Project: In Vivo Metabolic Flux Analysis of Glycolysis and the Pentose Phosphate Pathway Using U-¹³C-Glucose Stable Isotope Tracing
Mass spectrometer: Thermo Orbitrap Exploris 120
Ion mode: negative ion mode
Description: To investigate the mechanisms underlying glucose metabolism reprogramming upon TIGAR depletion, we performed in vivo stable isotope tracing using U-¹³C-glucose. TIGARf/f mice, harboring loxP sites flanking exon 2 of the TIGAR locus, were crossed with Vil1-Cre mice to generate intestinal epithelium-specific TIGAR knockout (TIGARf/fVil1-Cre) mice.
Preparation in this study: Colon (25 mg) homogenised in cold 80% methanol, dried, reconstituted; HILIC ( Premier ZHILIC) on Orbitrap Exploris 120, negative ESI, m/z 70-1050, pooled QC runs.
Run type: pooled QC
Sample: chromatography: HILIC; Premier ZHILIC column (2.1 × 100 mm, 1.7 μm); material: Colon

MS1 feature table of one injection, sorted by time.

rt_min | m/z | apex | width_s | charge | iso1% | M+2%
5.53 | 422.9533 | 2.0e5 | 3 | - | - | -
5.53 | 580.0459 | 1.7e5 | 1 | - | - | -
5.53 | 614.1237 | 1.5e5 | 1 | - | - | -
5.53 | 614.9821 | 1.4e5 | 2 | 1 | 39 | -
5.53 | 744.9939 | 1.2e5 | 1 | - | - | -
5.54 | 408.0464 | 1.9e5 | 3 | - | - | -
5.54 | 495.0422 | 1.8e5 | 3 | - | - | -
5.54 | 838.0259 | 1.7e5 | 2 | - | - | -
5.54 | 795.1961 | 1.4e5 | 2 | - | - | -
5.55 | 634.0343 | 3.5e5 | 3 | - | - | -
5.55 | 684.0504 | 2.7e5 | 3 | - | - | -
5.55 | 972.0818 | 1.7e5 | 2 | - | - | -
5.55 | 743.9629 | 1.2e5 | 2 | - | - | -
5.55 | 577.2806 | 9.6e4 | 3 | - | - | -
5.55 | 704.0073 | 9.3e4 | 3 | - | - | -
5.55 | 669.9774 | 8.9e4 | 2 | - | - | -
5.56 | 1006.0204 | 3.1e5 | 2 | - | - | -
5.56 | 424.9710 | 2.0e5 | 2 | - | - | -
5.56 | 604.0573 | 1.8e5 | 2 | - | - | -
5.56 | 858.0751 | 1.5e5 | 2 | - | - | -
5.56 | 405.2680 | 1.3e5 | 5 | - | - | -
5.56 | 441.0688 | 1.1e5 | 3 | - | - | -
5.56 | 994.0689 | 9.0e4 | 2 | - | - | -
5.56 | 976.1020 | 3.6e5 | 2 | 1 | 37 | -
5.56 | 401.0257 | 2.3e5 | 2 | - | - | -
5.56 | 1011.0367 | 2.1e5 | 2 | - | - | -
5.56 | 906.1095 | 2.0e5 | 2 | - | - | -
5.56 | 992.0761 | 1.9e5 | 2 | - | - | -
5.56 | 574.9732 | 1.4e5 | 2 | - | - | -
5.57 | 541.0345 | 2.3e5 | 2 | - | - | -
5.57 | 399.0092 | 1.6e5 | 2 | - | - | -
5.57 | 889.0791 | 1.4e5 | 2 | - | - | -
5.57 | 480.1827 | 1.2e5 | 4 | - | - | -
5.57 | 521.9837 | 1.1e5 | 2 | - | - | -
5.58 | 575.9707 | 1.9e5 | 2 | - | - | -
5.58 | 924.0168 | 1.7e5 | 2 | 1 | 63 | -
5.58 | 905.0532 | 1.1e5 | 2 | - | - | -
5.58 | 687.0347 | 9.4e4 | 2 | - | - | -
5.58 | 745.9678 | 6.5e4 | 3 | - | - | -
5.58 | 392.0355 | 4.6e4 | 2 | - | - | -
5.59 | 717.0674 | 3.3e5 | 2 | 1 | 32 | -
5.59 | 462.9803 | 2.8e5 | 3 | - | - | -
5.59 | 752.0037 | 2.7e5 | 2 | 1 | 54 | -
5.59 | 733.0427 | 2.0e5 | 2 | - | - | -
5.59 | 398.9552 | 1.9e5 | 2 | - | - | -
5.59 | 751.0052 | 1.9e5 | 2 | - | - | -
5.59 | 887.0655 | 1.3e5 | 1 | - | - | -
5.59 | 922.0011 | 1.2e5 | 1 | - | - | -
5.59 | 865.0839 | 1.2e5 | 2 | - | - | -
5.59 | 493.0259 | 1.2e5 | 3 | - | - | -
5.59 | 996.1412 | 1.0e5 | 2 | - | - | -
5.59 | 654.1241 | 8.6e4 | 3 | - | - | -
5.59 | 402.9589 | 7.8e4 | 3 | - | - | -
5.59 | 444.9704 | 6.9e4 | 2 | - | - | -
5.59 | 435.1451 | 6.0e4 | 2 | - | - | -
5.59 | 709.0159 | 5.9e4 | 2 | - | - | -
5.59 | 501.9344 | 5.4e4 | 2 | - | - | -
5.59 | 671.0769 | 5.1e4 | 2 | - | - | -
5.59 | 429.0301 | 5.0e4 | 2 | - | - | -
5.59 | 539.0650 | 5.0e4 | 2 | - | - | -
5.59 | 772.9893 | 4.4e4 | 3 | - | - | -
5.59 | 500.9362 | 4.4e4 | 2 | - | - | -
5.59 | 535.0483 | 4.2e4 | 2 | - | - | -
5.59 | 524.9427 | 3.9e4 | 2 | - | - | -
5.59 | 773.9852 | 3.8e4 | 2 | - | - | -
5.59 | 536.9941 | 3.6e4 | 2 | - | - | -
5.59 | 604.7044 | 3.5e4 | 2 | - | - | -
5.60 | 574.1937 | 2.1e5 | 3 | 2 | 57 | -
5.60 | 484.0539 | 1.8e5 | 2 | 1 | 12 | -
5.60 | 472.0634 | 1.6e5 | 2 | - | - | -
5.60 | 539.0193 | 1.5e5 | 2 | - | - | -
5.60 | 566.0264 | 1.3e5 | 2 | - | - | -
5.60 | 573.9548 | 1.2e5 | 2 | - | - | -
5.60 | 914.0725 | 1.1e5 | 2 | - | - | -
5.60 | 530.0134 | 8.6e4 | 2 | - | - | -
5.60 | 554.9929 | 8.2e4 | 2 | - | - | -
5.60 | 835.2823 | 7.5e4 | 2 | - | - | -
5.60 | 686.1410 | 7.5e4 | 2 | - | - | -
5.60 | 970.9914 | 7.5e4 | 1 | 1 | 68 | -
5.60 | 670.0789 | 6.2e4 | 2 | - | - | -
5.60 | 411.0094 | 6.2e4 | 3 | 2 | 46 | -
5.60 | 580.9171 | 5.4e4 | 2 | - | - | -
5.60 | 579.9202 | 5.4e4 | 2 | - | - | -
5.60 | 616.1043 | 4.8e4 | 2 | - | - | -
5.60 | 969.9930 | 4.5e4 | 1 | - | - | -
5.60 | 485.9607 | 4.2e4 | 2 | 1 | 41 | -
5.60 | 422.9006 | 3.8e4 | 2 | - | - | -
5.60 | 484.9622 | 3.5e4 | 3 | - | - | -
5.60 | 466.9998 | 3.3e4 | 2 | - | - | -
5.60 | 718.2895 | 3.1e4 | 2 | - | - | -
5.60 | 788.0890 | 1.8e5 | 3 | 1 | 21 | -
5.60 | 601.1050 | 1.8e5 | 2 | 1 | 26 | -
5.60 | 823.0251 | 1.5e5 | 3 | 1 | 46 | 19
5.60 | 622.9443 | 1.4e5 | 2 | 1 | 42 | -
5.60 | 444.8952 | 1.2e5 | 2 | - | - | -
5.60 | 446.1063 | 1.1e5 | 3 | 1 | 20 | 11
5.60 | 507.0753 | 1.0e5 | 2 | - | - | -
5.60 | 588.0084 | 9.8e4 | 2 | - | - | -
5.60 | 804.0629 | 9.5e4 | 3 | 1 | 27 | -
5.60 | 621.9461 | 9.4e4 | 2 | - | - | -
5.60 | 822.0273 | 8.0e4 | 2 | - | - | -
5.60 | 397.9795 | 7.1e4 | 2 | - | - | -
5.60 | 546.0319 | 4.9e4 | 1 | - | - | -
5.60 | 443.8967 | 4.7e4 | 2 | - | - | -
5.60 | 603.9835 | 4.7e4 | 2 | - | - | -
5.60 | 588.0738 | 4.5e4 | 2 | - | - | -
5.60 | 705.0137 | 4.5e4 | 2 | - | - | -
5.60 | 574.9511 | 4.4e4 | 2 | - | - | -
5.60 | 622.1514 | 4.4e4 | 2 | - | - | -
5.60 | 956.2660 | 4.0e4 | 3 | - | - | -
5.61 | 622.0689 | 8.1e4 | 3 | - | - | -
5.61 | 477.9514 | 7.1e4 | 2 | - | - | -
5.61 | 630.1188 | 5.6e4 | 2 | - | - | -
5.61 | 396.1145 | 5.3e4 | 3 | 1 | 24 | -
5.61 | 410.5101 | 3.5e4 | 2 | - | - | -
5.61 | 508.0724 | 3.3e4 | 3 | - | - | -
5.62 | 426.0116 | 1.8e5 | 3 | - | - | -
5.62 | 530.0683 | 1.4e5 | 3 | 1 | 17 | -
5.62 | 818.2933 | 6.9e4 | 4 | 1 | 45 | -
5.62 | 412.9693 | 3.6e4 | 3 | - | - | -
5.63 | 746.2839 | 1.2e5 | 4 | 1 | 33 | 10
5.63 | 442.2062 | 3.0e4 | 8 | - | - | -
5.64 | 459.0321 | 2.0e5 | 5 | - | - | -
5.65 | 429.0584 | 3.0e5 | 3 | 1 | 11 | -
5.66 | 563.0782 | 3.5e5 | 2 | 1 | 17 | 8
5.66 | 430.9902 | 9.0e4 | 2 | - | - | -
5.66 | 551.2210 | 8.6e4 | 3 | 1 | 25 | -
5.66 | 406.9145 | 6.9e4 | 4 | - | - | -
5.66 | 495.0291 | 4.6e4 | 4 | - | - | -
5.66 | 681.1064 | 4.4e4 | 3 | - | - | -
5.67 | 667.1254 | 3.2e5 | 1 | - | - | -
5.67 | 843.1091 | 1.5e5 | 1 | - | - | -
5.67 | 599.0763 | 1.5e5 | 2 | 1 | 20 | -
5.67 | 1018.0336 | 8.7e4 | 2 | - | - | -
5.67 | 475.9071 | 8.3e4 | 3 | - | - | -
5.67 | 620.7736 | 8.2e4 | 6 | 1 | 25 | -
5.67 | 476.9055 | 6.4e4 | 3 | 1 | 43 | -
5.67 | 427.0420 | 6.2e4 | 2 | - | - | -
5.67 | 617.2429 | 3.2e4 | 2 | - | - | -
5.67 | 460.9791 | 3.2e4 | 1 | - | - | -
5.67 | 495.1661 | 3.1e4 | 2 | - | - | -
5.67 | 507.9668 | 3.1e4 | 2 | - | - | -
5.67 | 773.9984 | 3.0e4 | 3 | - | - | -
5.68 | 591.0738 | 2.7e5 | 2 | 1 | 24 | -
5.68 | 413.0251 | 2.3e5 | 3 | - | - | -
5.68 | 415.0414 | 1.6e5 | 3 | - | - | -
5.68 | 809.9962 | 1.5e5 | 2 | - | - | -
5.68 | 619.1046 | 1.5e5 | 2 | - | - | -
5.68 | 503.0574 | 7.4e4 | 3 | - | - | -
5.68 | 496.9921 | 7.4e4 | 3 | - | - | -
5.68 | 821.1180 | 4.8e4 | 2 | - | - | -
5.68 | 794.0362 | 4.6e4 | 2 | - | - | -
5.68 | 425.2577 | 3.8e4 | 3 | - | - | -
5.68 | 605.0051 | 3.8e4 | 2 | - | - | -
5.69 | 1013.0845 | 3.3e5 | 2 | - | - | -
5.69 | 391.0907 | 2.4e5 | 2 | - | - | -
5.69 | 511.0075 | 2.2e5 | 3 | - | - | -
5.69 | 547.0278 | 2.1e5 | 2 | - | - | -
5.69 | 731.0966 | 1.9e5 | 2 | - | - | -
5.69 | 791.0322 | 1.6e5 | 2 | - | - | -
5.69 | 392.0951 | 1.5e5 | 2 | - | - | -
5.69 | 395.1048 | 1.4e5 | 2 | - | - | -
5.69 | 775.0612 | 1.4e5 | 2 | 1 | 18 | -
5.69 | 509.1823 | 1.4e5 | 2 | 1 | 19 | -
5.69 | 1019.0939 | 1.3e5 | 2 | - | - | -
5.69 | 550.1105 | 1.3e5 | 3 | 1 | 22 | -
5.69 | 844.9309 | 1.2e5 | 2 | 1 | 65 | -
5.69 | 843.9340 | 1.1e5 | 2 | - | - | -
5.69 | 567.0624 | 1.0e5 | 2 | - | - | -
5.69 | 808.9970 | 9.0e4 | 2 | - | - | -
5.69 | 755.0398 | 7.9e4 | 3 | - | - | -
5.69 | 471.0300 | 7.9e4 | 2 | - | - | -
5.69 | 660.9176 | 7.7e4 | 2 | 1 | 55 | -
5.69 | 597.1075 | 7.7e4 | 2 | - | - | -
5.69 | 566.0795 | 7.6e4 | 2 | - | - | -
5.69 | 706.1013 | 7.3e4 | 3 | - | - | -
5.69 | 590.0897 | 7.0e4 | 3 | - | - | -
5.69 | 588.0750 | 6.8e4 | 2 | - | - | -
5.69 | 883.9743 | 6.6e4 | 2 | - | - | -
5.69 | 403.0105 | 6.1e4 | 5 | - | - | -
5.69 | 649.3015 | 5.2e4 | 2 | - | - | -
5.69 | 458.9997 | 5.2e4 | 2 | - | - | -
5.69 | 402.9199 | 4.9e4 | 2 | - | - | -
5.69 | 650.0657 | 4.8e4 | 3 | - | - | -
5.69 | 826.9698 | 4.8e4 | 2 | - | - | -
5.69 | 583.2351 | 4.8e4 | 3 | - | - | -
5.69 | 810.1019 | 4.7e4 | 2 | - | - | -
5.69 | 759.0973 | 4.4e4 | 2 | - | - | -
5.69 | 397.2253 | 3.7e4 | 3 | - | - | -
5.69 | 643.0879 | 3.6e4 | 4 | - | - | -
5.69 | 512.0530 | 3.5e4 | 2 | - | - | -
5.69 | 569.2181 | 3.3e4 | 2 | - | - | -
5.70 | 446.1062 | 3.4e4 | 2 | - | - | -
5.70 | 696.1653 | 3.3e4 | 2 | - | - | -
5.70 | 555.2037 | 3.2e4 | 2 | - | - | -
5.70 | 419.2473 | 3.2e4 | 4 | - | - | -
5.70 | 585.1421 | 3.1e4 | 3 | - | - | -
5.70 | 641.9565 | 3.4e5 | 1 | 1 | 35 | -
5.70 | 607.0215 | 2.5e5 | 2 | - | - | -
5.70 | 884.9910 | 2.1e5 | 1 | - | - | -
